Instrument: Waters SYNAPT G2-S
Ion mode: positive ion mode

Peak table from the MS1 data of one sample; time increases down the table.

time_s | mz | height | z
99 | 236.091 | 2.2e3 | -
99 | 130.050 | 1.9e3 | -
99 | 277.118 | 1.7e3 | -
99 | 219.115 | 1.4e3 | -
99 | 295.166 | 1.2e3 | -
99 | 249.123 | 1.1e3 | -
99 | 227.176 | 6.9e2 | -
100 | 357.212 | 4.9e3 | -
100 | 281.149 | 4.8e3 | -
100 | 127.039 | 3.9e3 | -
100 | 148.112 | 2.7e3 | -
100 | 133.086 | 2.6e3 | -
100 | 155.071 | 2.1e3 | -
100 | 140.071 | 2.0e3 | -
100 | 211.144 | 1.7e3 | -
100 | 519.256 | 1.6e3 | -
100 | 123.044 | 1.3e3 | -
100 | 203.081 | 1.3e3 | -
100 | 252.085 | 6.3e2 | -
101 | 209.128 | 4.8e3 | -
101 | 196.097 | 4.5e3 | -
101 | 656.327 | 3.0e3 | -
101 | 254.150 | 2.5e3 | -
101 | 152.071 | 2.2e3 | -
101 | 183.113 | 2.0e3 | -
101 | 110.061 | 1.7e3 | -
101 | 168.102 | 1.5e3 | -
101 | 323.160 | 8.1e2 | -
101 | 310.211 | 7.2e2 | -
101 | 309.180 | 6.9e2 | -
102 | 145.087 | 5.1e3 | -
102 | 116.051 | 1.9e3 | -
102 | 206.082 | 7.1e2 | -
102 | 662.320 | 6.1e2 | -
103 | 316.175 | 5.0e3 | -
103 | 360.128 | 4.4e3 | -
103 | 575.278 | 4.3e3 | -
103 | 681.360 | 4.2e3 | -
103 | 640.339 | 2.8e3 | -
103 | 447.091 | 2.8e3 | -
103 | 535.291 | 1.6e3 | -
103 | 401.181 | 1.6e3 | -
103 | 204.066 | 7.2e2 | -
103 | 620.310 | 4.8e2 | -
104 | 558.871 | 4.3e3 | -
104 | 698.586 | 3.6e3 | -
104 | 223.097 | 2.8e3 | -
104 | 133.086 | 2.1e3 | -
104 | 241.107 | 1.9e3 | -
104 | 642.513 | 1.4e3 | -
104 | 177.112 | 1.3e3 | -
105 | 121.065 | 3.2e3 | -
105 | 423.220 | 2.1e3 | -
105 | 208.061 | 2.0e3 | -
105 | 365.084 | 1.9e3 | -
105 | 273.076 | 1.7e3 | -
105 | 167.070 | 1.6e3 | -
105 | 351.105 | 1.2e3 | -
105 | 164.036 | 1.1e3 | -
105 | 183.101 | 6.5e2 | -
106 | 146.060 | 3.3e3 | -
106 | 202.107 | 2.4e3 | -
106 | 225.123 | 2.3e3 | -
106 | 245.185 | 2.1e3 | -
106 | 131.086 | 1.6e3 | -
106 | 347.124 | 1.5e3 | -
106 | 274.111 | 1.4e3 | -
106 | 213.111 | 1.2e3 | -
106 | 128.107 | 9.6e2 | -
106 | 141.091 | 8.7e2 | -
106 | 242.139 | 7.3e2 | -
106 | 131.050 | 6.3e2 | -
107 | 179.070 | 4.6e3 | -
107 | 445.264 | 3.5e3 | -
107 | 250.111 | 3.2e3 | -
107 | 332.134 | 3.1e3 | -
107 | 137.060 | 2.7e3 | -
107 | 283.164 | 1.7e3 | -
107 | 171.042 | 1.1e3 | -
107 | 125.096 | 8.6e2 | -
107 | 343.133 | 6.9e2 | -
108 | 269.009 | 5.0e3 | 1
108 | 168.113 | 3.4e3 | -
108 | 254.102 | 3.0e3 | -
108 | 281.080 | 3.0e3 | -
108 | 451.037 | 2.8e3 | -
108 | 265.155 | 2.6e3 | -
108 | 264.054 | 2.5e3 | -
108 | 284.974 | 2.5e3 | -
108 | 544.125 | 2.0e3 | -
108 | 221.128 | 1.7e3 | -
108 | 290.991 | 1.7e3 | -
108 | 548.021 | 1.5e3 | -
108 | 164.108 | 9.6e2 | -
108 | 187.007 | 9.0e2 | -
108 | 320.120 | 6.5e2 | -
108 | 150.092 | 5.1e2 | -
108 | 563.991 | 3.7e2 | -
109 | 191.107 | 4.0e3 | -
109 | 217.097 | 3.7e3 | -
109 | 447.092 | 2.9e3 | -
109 | 251.139 | 2.6e3 | -
109 | 180.102 | 2.1e3 | -
109 | 192.103 | 1.6e3 | -
109 | 178.086 | 1.4e3 | -
109 | 145.102 | 1.2e3 | -
109 | 167.107 | 1.2e3 | -
109 | 532.055 | 6.8e2 | -
109 | 152.107 | 6.7e2 | -
109 | 223.132 | 4.8e2 | -
110 | 157.076 | 5.2e3 | -
110 | 310.164 | 4.9e3 | 1
110 | 245.092 | 4.2e3 | -
110 | 175.087 | 3.9e3 | -
110 | 221.092 | 3.5e3 | -
110 | 134.060 | 3.2e3 | -
110 | 271.060 | 3.0e3 | -
110 | 316.212 | 3.0e3 | -
110 | 130.065 | 2.7e3 | -
110 | 195.102 | 1.9e3 | -
110 | 175.149 | 1.7e3 | -
110 | 360.200 | 9.9e2 | -
110 | 256.118 | 8.5e2 | -
110 | 289.070 | 8.1e2 | -
110 | 204.102 | 3.8e2 | -
111 | 227.139 | 3.6e3 | -
111 | 565.154 | 3.4e3 | 1
111 | 243.065 | 2.6e3 | -
111 | 166.122 | 2.6e3 | -
111 | 334.140 | 2.2e3 | -
111 | 181.086 | 1.6e3 | -
111 | 387.161 | 1.6e3 | -
111 | 205.097 | 1.2e3 | -
111 | 132.044 | 8.3e2 | -
111 | 243.113 | 4.8e2 | -
112 | 209.128 | 4.5e3 | -
112 | 244.097 | 3.9e3 | -
112 | 506.315 | 3.8e3 | -
112 | 276.126 | 3.5e3 | -
112 | 489.290 | 2.5e3 | -
112 | 174.092 | 2.2e3 | -
112 | 231.113 | 1.7e3 | -
112 | 330.190 | 1.5e3 | -
112 | 163.076 | 1.1e3 | -
112 | 174.055 | 1.0e3 | -
112 | 266.138 | 9.8e2 | -
112 | 250.144 | 9.5e2 | -
112 | 188.107 | 7.5e2 | -
112 | 199.096 | 6.8e2 | -
112 | 160.076 | 6.7e2 | -
112 | 211.133 | 6.2e2 | -
112 | 106.065 | 4.0e2 | -
113 | 132.102 | 3.7e3 | -
113 | 166.086 | 3.7e3 | -
113 | 243.134 | 3.2e3 | -
113 | 269.149 | 2.8e3 | -
113 | 189.127 | 2.7e3 | -
113 | 201.124 | 2.4e3 | -
113 | 207.137 | 2.1e3 | -
113 | 177.055 | 1.8e3 | -
113 | 247.130 | 1.8e3 | -
113 | 177.092 | 1.7e3 | -
113 | 123.044 | 1.4e3 | -
113 | 252.123 | 1.1e3 | -
113 | 227.084 | 9.3e2 | -
113 | 283.165 | 8.8e2 | -
113 | 786.377 | 8.2e2 | -
113 | 136.076 | 8.0e2 | -
113 | 168.081 | 7.2e2 | -
113 | 147.116 | 6.8e2 | -
113 | 357.151 | 6.7e2 | -
113 | 219.137 | 5.8e2 | -
113 | 169.086 | 3.7e2 | -
115 | 151.112 | 5.0e3 | -
115 | 116.071 | 4.5e3 | -
115 | 158.081 | 3.1e3 | -
115 | 331.131 | 1.1e3 | -
115 | 145.029 | 9.2e2 | -
115 | 175.112 | 7.5e2 | -
115 | 254.140 | 4.4e2 | -
115 | 375.130 | 3.8e2 | -
116 | 261.122 | 4.3e3 | -
116 | 176.071 | 2.8e3 | -
116 | 162.092 | 1.8e3 | -
116 | 148.076 | 1.5e3 | -
116 | 128.071 | 1.4e3 | -
116 | 176.107 | 1.4e3 | -
116 | 151.075 | 1.1e3 | -
116 | 122.060 | 9.3e2 | -
116 | 132.081 | 9.2e2 | -
116 | 187.110 | 6.4e2 | -
116 | 328.223 | 5.0e2 | -
116 | 313.125 | 4.6e2 | -
116 | 228.122 | 3.5e2 | -
117 | 550.343 | 4.4e3 | -
117 | 462.111 | 3.9e3 | -
117 | 209.117 | 3.2e3 | -
117 | 533.314 | 1.5e3 | -
117 | 476.264 | 1.4e3 | -
117 | 425.179 | 1.1e3 | -
117 | 186.113 | 1.0e3 | -
117 | 555.298 | 7.2e2 | 1
117 | 313.131 | 6.6e2 | -
117 | 173.132 | 6.6e2 | -
117 | 159.091 | 5.2e2 | -
117 | 217.122 | 4.0e2 | -
117 | 189.090 | 3.9e2 | -
118 | 172.061 | 1.8e3 | -
118 | 287.055 | 1.6e3 | -
118 | 578.279 | 1.2e3 | -
118 | 768.367 | 6.6e2 | -
118 | 229.155 | 5.8e2 | -
119 | 162.055 | 4.8e3 | -
119 | 302.150 | 2.3e3 | -
119 | 240.122 | 2.1e3 | -
119 | 179.107 | 1.6e3 | -
119 | 125.096 | 1.5e3 | -
119 | 302.197 | 1.2e3 | -
119 | 135.117 | 7.3e2 | -
119 | 161.096 | 7.0e2 | -
119 | 252.160 | 6.5e2 | -
119 | 211.108 | 5.8e2 | -
119 | 436.218 | 3.1e2 | -
120 | 151.112 | 4.0e3 | -
120 | 207.065 | 2.3e3 | -
120 | 342.189 | 1.5e3 | -
120 | 177.102 | 1.1e3 | -
120 | 296.159 | 7.0e2 | -
120 | 233.117 | 5.0e2 | -
120 | 247.144 | 4.2e2 | -
120 | 249.114 | 3.9e2 | -
120 | 204.067 | 3.5e2 | -
121 | 123.117 | 3.5e3 | -
121 | 303.154 | 2.9e3 | -
121 | 278.142 | 1.3e3 | -
121 | 783.368 | 1.0e3 | -
121 | 275.091 | 8.0e2 | -
121 | 225.148 | 7.1e2 | -
121 | 214.143 | 4.8e2 | -
121 | 311.146 | 4.6e2 | -
121 | 690.337 | 4.4e2 | -
121 | 193.158 | 4.3e2 | -
121 | 341.120 | 4.1e2 | -
121 | 258.169 | 3.4e2 | -
122 | 608.973 | 4.7e3 | 3
122 | 630.323 | 4.2e3 | -
122 | 192.102 | 1.6e3 | -
122 | 457.234 | 1.4e3 | -
122 | 196.097 | 1.4e3 | -
122 | 236.091 | 1.3e3 | -
122 | 181.049 | 8.0e2 | -
122 | 192.065 | 6.2e2 | -
122 | 345.144 | 5.3e2 | -
122 | 360.191 | 4.7e2 | -
122 | 205.123 | 4.1e2 | -
123 | 137.096 | 1.3e3 | -
123 | 353.083 | 1.2e3 | -
123 | 206.081 | 7.1e2 | -
123 | 139.112 | 5.0e2 | -
123 | 266.103 | 4.7e2 | -
123 | 409.182 | 4.7e2 | -
124 | 242.138 | 4.4e3 | -
124 | 594.368 | 2.8e3 | -
124 | 264.121 | 2.4e3 | -
124 | 125.096 | 1.8e3 | -
124 | 690.362 | 1.7e3 | -
124 | 107.086 | 1.7e3 | -
124 | 118.065 | 1.7e3 | -
124 | 144.044 | 1.6e3 | -
124 | 135.081 | 1.5e3 | -
124 | 152.107 | 1.5e3 | -
124 | 375.097 | 1.3e3 | -
124 | 267.120 | 1.1e3 | -
124 | 209.153 | 1.1e3 | -
124 | 153.091 | 1.1e3 | -
124 | 224.128 | 1.0e3 | -
124 | 196.133 | 9.9e2 | -
124 | 772.375 | 9.5e2 | 2
124 | 269.137 | 3.9e2 | -
124 | 599.323 | 2.9e2 | -
125 | 490.263 | 3.0e3 | -
125 | 194.081 | 2.8e3 | -
125 | 123.044 | 2.0e3 | -
125 | 329.152 | 1.5e3 | -
125 | 241.104 | 9.4e2 | -
125 | 263.089 | 9.3e2 | -
125 | 174.056 | 9.3e2 | -
125 | 239.089 | 7.5e2 | -
125 | 235.133 | 6.1e2 | -
125 | 250.143 | 4.9e2 | -
125 | 373.146 | 4.4e2 | -
126 | 149.096 | 4.0e3 | -
126 | 209.117 | 3.0e3 | -
126 | 274.107 | 2.7e3 | -
126 | 191.107 | 2.6e3 | -
126 | 253.154 | 2.1e3 | -
126 | 154.123 | 2.0e3 | -
126 | 249.110 | 1.9e3 | -
126 | 502.755 | 1.8e3 | -
126 | 167.106 | 1.8e3 | -
126 | 120.081 | 1.8e3 | -
126 | 131.086 | 1.6e3 | -
126 | 227.127 | 1.4e3 | -
126 | 135.044 | 1.3e3 | -
126 | 260.149 | 1.1e3 | -
126 | 240.123 | 1.0e3 | -
126 | 105.070 | 7.3e2 | -
126 | 702.342 | 6.9e2 | -
126 | 229.086 | 3.4e2 | -
126 | 275.136 | 3.1e2 | -
127 | 747.356 | 3.9e3 | -
127 | 440.188 | 3.4e3 | -
127 | 331.136 | 3.0e3 | -
127 | 163.112 | 2.2e3 | -
127 | 332.207 | 2.1e3 | -
127 | 150.091 | 1.7e3 | -
127 | 781.368 | 1.4e3 | -
127 | 121.101 | 1.1e3 | -
127 | 734.104 | 1.1e3 | -
127 | 197.117 | 9.9e2 | -
127 | 219.102 | 6.7e2 | -
127 | 733.854 | 6.5e2 | -
127 | 427.194 | 5.7e2 | -
127 | 194.117 | 4.5e2 | -
127 | 250.109 | 2.8e2 | -
128 | 211.144 | 5.2e3 | -
128 | 170.097 | 5.2e3 | -
128 | 234.148 | 3.2e3 | -
128 | 189.102 | 2.3e3 | -
128 | 202.098 | 1.9e3 | -
128 | 225.160 | 1.5e3 | -
128 | 171.100 | 1.2e3 | -
128 | 439.241 | 1.0e3 | -
128 | 425.179 | 8.1e2 | -
128 | 191.143 | 7.8e2 | -
128 | 244.117 | 6.5e2 | -
128 | 168.102 | 6.0e2 | -
128 | 159.117 | 3.7e2 | -
129 | 683.146 | 1.5e3 | -
129 | 592.297 | 1.4e3 | 1
129 | 136.076 | 3.7e2 | -
129 | 167.070 | 3.4e2 | -
129 | 185.129 | 3.3e2 | -
129 | 401.180 | 2.9e2 | -
129 | 169.122 | 2.7e2 | -
131 | 123.117 | 2.4e3 | -
131 | 650.320 | 1.6e3 | -
131 | 147.080 | 9.7e2 | -
131 | 387.126 | 9.5e2 | -
131 | 347.135 | 7.7e2 | -
131 | 653.133 | 6.2e2 | -
131 | 171.115 | 3.3e2 | -
132 | 196.094 | 4.2e3 | -
132 | 316.212 | 4.2e3 | -
132 | 239.139 | 4.1e3 | -
132 | 192.102 | 3.4e3 | -
132 | 279.133 | 2.7e3 | -
132 | 438.239 | 1.9e3 | -
132 | 287.090 | 1.2e3 | -
132 | 123.081 | 1.0e3 | -
132 | 423.160 | 4.2e2 | -
132 | 215.140 | 3.9e2 | -
133 | 198.113 | 4.1e3 | 1
133 | 238.144 | 1.7e3 | -
133 | 165.091 | 1.6e3 | -
133 | 279.169 | 1.5e3 | -
133 | 141.091 | 1.3e3 | -
133 | 170.118 | 1.1e3 | -
133 | 273.076 | 9.6e2 | -
133 | 328.212 | 8.2e2 | -
133 | 155.107 | 6.0e2 | -
133 | 692.362 | 4.8e2 | -
133 | 189.112 | 4.5e2 | -
133 | 265.104 | 4.4e2 | -
134 | 193.086 | 1.9e3 | -
134 | 133.101 | 1.5e3 | -
134 | 193.122 | 1.2e3 | -
134 | 207.101 | 8.7e2 | -
134 | 119.086 | 7.5e2 | -
134 | 345.152 | 7.4e2 | -
134 | 211.095 | 5.6e2 | -
134 | 843.966 | 4.9e2 | 2
134 | 287.055 | 3.6e2 | -
135 | 571.303 | 4.6e3 | -
135 | 792.939 | 3.0e3 | -
135 | 684.211 | 1.7e3 | -
135 | 152.107 | 1.3e3 | -
135 | 197.116 | 7.5e2 | -
135 | 307.115 | 5.9e2 | -
135 | 254.139 | 4.0e2 | -
135 | 548.279 | 3.1e2 | -
136 | 184.097 | 2.2e3 | -
136 | 344.207 | 9.3e2 | -
136 | 118.065 | 9.2e2 | -
136 | 127.076 | 8.4e2 | -
136 | 290.142 | 6.7e2 | -
136 | 189.091 | 4.2e2 | -
136 | 237.124 | 3.6e2 | -
136 | 705.835 | 3.1e2 | -
136 | 283.162 | 3.1e2 | -
